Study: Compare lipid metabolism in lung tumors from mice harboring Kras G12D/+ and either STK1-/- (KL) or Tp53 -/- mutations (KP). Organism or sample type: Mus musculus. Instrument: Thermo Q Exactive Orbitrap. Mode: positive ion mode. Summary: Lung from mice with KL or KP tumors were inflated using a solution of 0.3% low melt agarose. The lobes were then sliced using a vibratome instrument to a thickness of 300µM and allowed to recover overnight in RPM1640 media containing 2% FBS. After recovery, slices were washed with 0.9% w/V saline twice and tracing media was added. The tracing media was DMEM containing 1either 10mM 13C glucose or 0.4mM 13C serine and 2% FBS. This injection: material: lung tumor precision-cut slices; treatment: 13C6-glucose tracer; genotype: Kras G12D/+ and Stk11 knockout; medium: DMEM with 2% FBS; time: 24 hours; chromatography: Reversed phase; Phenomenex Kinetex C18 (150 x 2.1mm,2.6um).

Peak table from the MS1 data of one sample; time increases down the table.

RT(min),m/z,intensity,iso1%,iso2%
11.95,755.574,5.5e6,35,62
11.95,1480.036,4.1e6,91,41
11.95,1456.036,3.9e6,81,43
11.95,575.503,3.3e6,-,-
11.95,599.502,3.2e6,48,-
11.95,1483.047,2.9e6,62,40
11.95,1473.069,1.6e6,-,-
11.95,762.504,1.6e6,54,-
11.95,727.559,1.5e6,-,-
11.95,602.513,1.1e6,-,-
11.95,724.549,6.9e5,-,-
11.96,842.626,4.9e6,56,-
11.96,702.593,4.1e6,32,69
11.96,731.573,2.9e6,-,-
11.96,1459.047,2.4e6,78,-
11.96,706.606,1.8e6,62,39
11.96,1448.064,1.7e6,44,-
11.96,1507.051,1.7e6,-,-
11.96,1432.036,1.4e6,87,-
11.96,862.785,1.3e6,-,-
11.96,711.514,1.3e6,-,-
11.96,1435.045,9.7e5,-,-
11.96,1507.093,9.6e5,-,-
11.96,1483.089,8.9e5,-,-
11.96,885.609,7.5e5,-,-
11.96,739.508,6.5e5,-,-
11.97,648.495,3.0e6,43,-
11.97,800.578,2.0e6,57,-
11.97,1454.134,1.8e6,61,-
11.97,749.552,1.3e6,-,-
11.97,698.511,1.3e6,59,-
11.97,1488.045,1.1e6,-,-
11.97,575.481,6.6e5,-,-
11.97,698.580,2.4e6,52,96
11.97,729.567,2.4e6,-,-
11.97,882.600,2.3e6,54,-
11.97,730.570,2.1e6,-,-
11.97,576.507,1.6e6,-,-
11.97,1424.105,1.4e6,103,-
11.97,822.745,1.3e6,-,-
11.97,1510.164,1.2e6,64,-
11.97,1472.066,1.2e6,-,-
11.97,1530.053,9.7e5,82,-
11.97,1462.083,8.8e5,-,-
11.97,715.569,7.9e5,-,-
11.98,1548.097,4.1e6,-,-
11.98,754.572,3.5e6,-,-
11.98,836.543,2.7e6,-,-
11.98,819.622,1.8e6,-,-
11.98,886.785,1.1e6,-,-
11.98,743.606,1.0e6,-,-
11.98,748.606,7.0e5,-,-
11.99,750.581,4.6e6,-,-
11.99,1504.131,4.6e6,-,-
11.99,793.588,4.4e6,45,-
11.99,823.634,3.3e6,42,67
11.99,841.577,2.8e6,54,-
11.99,1552.117,2.5e6,-,-
11.99,831.569,2.0e6,-,-
11.99,1572.100,1.4e6,94,-
11.99,754.611,9.7e5,-,-
11.99,781.621,9.2e5,-,-
11.99,531.462,8.9e5,-,-
11.99,763.626,8.3e5,-,-
11.99,1640.161,8.0e5,95,-
11.99,903.810,7.4e5,-,-
11.99,840.554,6.9e5,-,-
12.00,1616.161,5.6e6,97,68
12.00,1528.126,2.7e6,100,-
12.00,821.628,2.5e6,62,-
12.00,742.573,2.3e6,-,-
12.00,1507.136,2.0e6,-,-
12.00,820.625,1.6e6,-,-
12.00,738.505,1.5e6,-,-
12.00,817.614,1.4e6,59,-
12.00,827.648,1.1e6,-,-
12.00,863.617,9.6e5,-,-
12.00,712.527,7.6e5,-,-
12.00,1598.117,7.4e5,131,-
12.00,727.537,7.2e5,-,-
12.01,726.533,9.2e5,-,-
12.01,650.511,7.8e5,-,-
12.01,728.522,6.8e5,-,-
12.01,755.599,6.2e5,-,-
12.02,1571.165,5.6e6,50,39
12.02,718.563,4.7e6,-,-
12.02,1474.123,4.0e6,88,-
12.02,1554.145,3.9e6,90,40
12.02,830.567,3.3e6,-,-
12.02,1574.111,3.1e6,94,45
12.02,1551.111,2.9e6,-,-
12.02,1498.125,1.8e6,93,-
12.02,1509.159,1.7e6,-,-
12.02,949.795,1.7e6,-,-
12.02,788.543,1.4e6,-,-
12.02,804.590,7.8e5,-,-
12.02,1484.147,6.6e5,-,-
12.03,812.543,3.8e6,-,-
12.03,1530.144,3.5e6,114,53
12.03,1553.123,2.4e6,-,-
12.03,861.610,2.4e6,48,-
12.03,859.652,2.2e6,66,-
12.03,1532.065,2.0e6,78,50
12.03,522.597,1.9e6,44,-
12.03,896.770,1.8e6,-,-
12.03,837.546,1.6e6,-,-
12.03,1506.050,1.4e6,-,-
12.03,907.794,1.1e6,-,-
12.03,774.712,1.0e6,-,-
12.03,1511.077,9.3e5,96,-
12.03,714.565,7.3e5,-,-
12.03,757.607,7.2e5,-,-
12.04,704.522,3.0e6,42,-
12.04,788.519,2.1e6,49,-
12.04,867.817,1.9e6,74,-
12.04,750.544,1.7e6,-,-
12.04,1508.062,1.5e6,98,54
12.04,781.590,1.4e6,-,-
12.04,973.795,1.2e6,-,-
12.04,815.562,1.1e6,-,-
12.04,839.562,1.1e6,-,-
12.04,860.607,1.1e6,-,-
12.04,723.594,9.0e5,-,-
12.04,707.596,7.4e5,-,-
12.04,843.584,7.2e5,-,-
12.04,860.806,7.0e5,-,-
12.04,719.605,2.6e6,51,-
12.04,899.779,1.9e6,-,-
12.04,625.519,1.8e6,39,-
12.04,946.785,1.4e6,-,-
12.04,856.775,1.2e6,-,-
12.04,1462.119,1.0e6,110,-
12.04,923.779,1.0e6,-,-
12.04,779.581,1.0e6,-,-
12.04,928.832,8.1e5,-,-
12.05,1434.124,1.6e6,87,69
12.05,920.769,1.3e6,-,-
12.05,544.457,1.2e6,-,-
12.05,1440.042,1.0e6,84,-
12.05,874.786,1.0e6,69,-
12.05,816.553,9.7e5,-,-
12.05,875.770,7.1e5,-,-
12.05,970.785,6.4e5,84,-
12.06,858.600,5.5e6,65,-
12.06,797.587,3.7e6,32,-
12.06,873.763,3.4e6,-,-
12.06,1476.133,2.9e6,91,-
12.06,906.790,1.7e6,-,-
12.06,950.817,1.5e6,72,-
12.06,736.528,1.5e6,-,-
12.06,601.519,1.4e6,-,-
12.06,1458.089,1.2e6,74,-
12.06,605.550,1.1e6,44,-
12.06,738.540,1.1e6,-,-
12.06,800.597,9.3e5,72,-
12.06,755.540,8.8e5,-,-
12.06,1432.112,7.0e5,85,-
12.07,837.609,5.4e6,52,26
12.07,714.618,4.2e6,-,-
12.07,774.543,3.5e6,43,-
12.07,947.779,3.1e6,60,-
12.07,870.754,2.8e6,61,22
12.07,740.555,2.2e6,-,-
12.07,768.588,2.2e6,-,-
12.07,944.770,1.9e6,63,-
12.07,780.589,1.8e6,-,-
12.07,814.559,1.7e6,-,-
12.07,818.605,1.6e6,-,-
12.07,1598.145,1.2e6,87,-
12.07,728.604,1.0e6,-,-
12.07,657.234,7.3e5,-,-
12.07,886.821,6.9e5,-,-
12.08,1574.150,5.2e6,93,41
12.08,1508.139,2.7e6,90,-
12.08,801.642,2.5e6,-,-
12.08,799.636,2.1e6,69,-
12.08,797.628,2.0e6,-,-
12.08,1549.140,1.9e6,-,-
12.08,803.648,1.8e6,-,-
12.08,823.594,1.7e6,52,-
12.08,795.621,1.5e6,-,-
12.08,1335.850,1.3e6,88,-
12.08,1580.141,1.3e6,135,-
12.08,774.591,1.1e6,-,-
12.08,812.557,1.1e6,-,-
12.08,705.562,7.8e5,-,-
12.08,1483.139,7.7e5,-,-
12.09,1451.124,4.5e6,-,-
12.09,1480.129,2.7e6,80,-
12.09,807.637,2.1e6,-,-
12.09,792.552,2.0e6,-,-
12.09,1440.099,1.2e6,94,-
12.09,1529.174,8.8e5,-,-
12.10,1466.116,4.7e6,99,-
12.10,1465.169,2.9e6,132,72
12.10,1476.097,2.7e6,95,-
12.10,1408.073,2.7e6,73,-
12.10,676.528,2.2e6,45,-
12.10,1532.197,1.5e6,-,-
12.10,769.591,1.0e6,-,-
12.10,1533.108,7.8e5,-,-
12.10,1450.081,7.0e5,-,-
12.11,1411.086,1.0e6,-,-
12.11,778.536,1.1e6,-,-
12.12,706.574,1.2e6,-,-
12.13,1507.261,8.8e5,89,-
12.14,610.183,1.5e6,-,-
12.15,1514.188,1.1e6,107,-
12.16,607.508,1.0e6,-,-
12.17,1532.148,1.7e6,74,-
12.17,1558.156,1.2e6,93,-
12.17,1511.178,1.2e6,-,-
12.17,1442.102,7.5e5,-,-
12.18,1496.048,4.3e6,86,-
12.18,775.595,3.0e6,-,-
12.18,799.594,2.5e6,-,-
12.18,770.510,1.9e6,-,-
12.18,1514.094,1.8e6,138,-
12.18,798.590,1.5e6,-,-
12.18,797.636,1.2e6,-,-
12.18,692.521,5.4e6,44,-
12.18,696.537,1.5e6,-,-
12.18,807.637,1.4e6,-,-
12.19,704.558,4.4e6,42,-
12.19,754.537,3.9e6,62,-
12.19,1507.152,1.7e6,-,-
12.19,705.589,1.5e6,-,-
12.19,1510.163,1.2e6,-,-
12.19,1516.190,9.6e5,-,-
12.19,1518.199,8.1e5,-,-
12.20,583.508,4.4e6,-,-
12.20,1490.094,3.5e6,79,-
12.20,1516.109,3.0e6,85,-
12.20,1534.157,2.2e6,82,-
12.20,695.531,2.0e6,-,-
12.21,816.589,5.5e6,60,-
12.21,746.509,3.1e6,68,-
12.21,1498.061,3.1e6,-,-
12.21,776.598,1.2e6,-,-
12.22,1560.170,2.2e6,70,50
12.22,1507.092,1.7e6,-,-
12.22,1550.149,1.6e6,105,-
12.22,1465.118,1.5e6,-,-
12.22,794.625,1.2e6,-,-
12.23,1424.048,3.3e6,81,-
12.23,1536.171,3.3e6,109,68
12.23,730.538,1.8e6,-,-
12.23,1434.089,1.6e6,88,-
12.23,584.512,1.6e6,-,-
12.23,861.667,1.5e6,-,-
12.23,1577.170,9.0e5,-,-
12.24,1492.111,5.0e6,-,-
12.24,1499.066,2.9e6,-,-
12.24,571.578,2.6e6,36,-
12.24,824.751,1.1e6,-,-
12.24,1543.215,8.4e5,-,-
12.25,1508.104,6.2e6,92,-
12.25,1451.061,5.1e6,-,-
12.25,553.568,3.8e6,37,-
12.25,1535.123,3.3e6,-,-
12.25,781.654,2.0e6,56,-
12.25,1538.140,1.5e6,-,-
12.25,1512.172,1.4e6,-,-
12.25,777.551,1.1e6,-,-
12.25,1517.203,1.1e6,-,-
12.25,1545.220,6.2e5,-,-
12.25,1537.219,3.5e6,76,-
12.25,798.540,9.1e5,-,-
12.25,813.547,8.3e5,-,-
12.25,1467.060,8.0e5,-,-
12.26,791.688,2.1e6,59,91
12.26,822.600,1.8e6,55,-
12.26,1512.208,1.8e6,-,-
12.26,1464.120,1.7e6,-,-
12.26,785.667,1.5e6,-,-
12.26,1426.057,1.4e6,86,47
12.26,784.664,1.2e6,-,-
12.26,821.615,9.2e5,-,-
12.26,1506.087,9.2e5,-,-
12.27,769.612,6.6e6,-,-
12.27,1534.118,2.8e6,-,-
12.27,787.674,2.8e6,42,108
12.27,783.660,1.3e6,-,-
12.27,1514.214,8.9e5,-,-
12.28,1534.209,3.2e6,127,101
12.28,1492.132,2.8e6,-,-
12.28,1442.058,2.6e6,65,85
12.28,1578.183,2.3e6,100,-
12.28,1537.135,2.2e6,-,-
12.28,1452.066,1.9e6,-,-
12.28,786.670,1.7e6,-,-
12.28,1582.198,1.0e6,-,-
12.28,1455.110,8.6e5,-,-
12.28,693.562,6.7e5,-,-
12.29,731.580,2.1e6,-,-
12.29,585.524,1.8e6,-,-
12.29,747.599,1.7e6,-,-
12.29,780.553,1.3e6,-,-
12.29,1418.059,8.9e5,-,-
12.30,1478.116,6.2e6,99,48
12.30,745.606,3.1e6,-,-
12.30,1468.073,2.2e6,111,51
12.30,730.575,1.9e6,-,-
12.30,546.524,1.0e6,-,-
12.30,577.506,6.7e5,-,-
12.31,785.577,3.5e6,-,-
12.31,1476.073,3.4e6,81,-
12.31,1536.132,1.9e6,-,-
12.31,822.639,8.8e5,-,-
12.31,1508.162,3.1e6,110,-
12.31,1445.074,2.6e6,-,-
12.31,577.519,2.5e6,44,-
12.31,1500.077,2.5e6,84,60
12.31,772.524,2.2e6,54,-
12.31,1453.099,1.2e6,-,-
12.31,728.571,1.2e6,70,-
12.31,1447.083,1.2e6,-,-
12.31,556.493,1.0e6,-,-
12.31,818.626,8.1e5,-,-
12.31,781.557,6.7e5,-,-
12.32,1512.176,1.3e6,-,-
12.32,524.466,9.9e5,-,-
12.32,609.523,9.8e5,-,-
12.32,559.504,9.3e5,-,-
12.32,554.582,8.4e5,-,-
12.32,797.588,7.5e5,-,-
12.32,1531.136,6.6e5,-,-
12.33,521.456,1.7e6,-,-
12.33,704.577,1.2e6,-,-
12.33,819.630,1.2e6,65,-
12.33,788.543,1.1e6,-,-
12.33,828.662,8.7e5,-,-
12.34,821.637,1.5e6,-,-
12.34,688.527,1.3e6,46,-
12.34,970.785,1.3e6,-,-
12.34,764.669,1.2e6,-,-
12.34,709.548,1.1e6,-,-
12.34,522.524,1.1e6,-,-
12.34,1562.190,8.4e5,-,-
12.35,840.574,1.7e6,-,-
12.35,924.802,1.6e6,-,-
12.35,1603.185,1.3e6,-,-
12.35,1539.147,9.5e5,107,-
12.35,870.656,8.9e5,-,-
12.35,908.797,8.4e5,-,-
12.35,765.524,7.0e5,-,-
12.36,732.589,4.7e6,44,-
12.36,906.790,3.1e6,-,-
12.36,1550.190,2.2e6,61,-
12.36,1584.138,1.9e6,105,-
12.36,823.748,1.8e6,58,-
12.36,791.561,1.7e6,-,-
12.36,1566.147,1.3e6,-,-
12.36,1503.096,1.1e6,-,-
12.36,1606.205,9.7e5,-,-
12.36,1511.173,8.9e5,-,-
12.36,1608.215,7.4e5,-,-
12.36,698.595,7.0e5,-,-
12.36,580.493,7.0e5,-,-
12.37,1568.162,6.4e6,99,-
12.37,1628.200,2.6e6,117,65
12.37,1559.122,1.6e6,117,-
12.37,849.650,1.2e6,-,-
12.37,1563.201,9.2e5,121,-
12.37,838.559,8.5e5,-,-
12.37,903.810,8.3e5,-,-
12.38,755.569,6.6e6,36,26
12.38,1668.194,3.9e6,126,63
12.38,856.582,3.6e6,41,-
12.38,1552.126,3.0e6,89,-
12.38,798.599,2.6e6,55,-
12.38,800.558,2.5e6,68,-
12.38,1586.150,2.4e6,79,72
12.38,1516.072,1.5e6,97,-
12.38,851.657,1.3e6,-,-
12.38,995.788,1.1e6,-,-
12.38,974.797,8.2e5,-,-
12.38,846.640,8.0e5,-,-
12.38,853.664,8.0e5,-,-
12.38,998.799,8.0e5,-,-
12.38,745.620,3.6e6,33,-
12.38,630.508,2.7e6,33,-
12.38,633.518,2.6e6,39,-
12.38,861.668,2.5e6,72,-
12.38,1542.088,1.6e6,120,101
12.38,828.610,1.1e6,-,-
12.38,850.653,1.1e6,-,-
12.38,821.741,8.9e5,-,-
12.38,928.832,7.0e5,-,-
12.38,611.539,6.5e5,-,-
12.39,1584.096,3.9e6,78,52
12.39,1626.145,3.3e6,115,46
12.39,814.535,3.1e6,47,-
12.39,804.591,2.9e6,60,-
12.39,875.770,2.5e6,-,-
12.39,1526.112,2.2e6,76,66
12.39,776.616,1.2e6,-,-
12.39,802.625,1.1e6,-,-
12.39,847.643,1.1e6,81,-
12.39,680.524,9.8e5,-,-
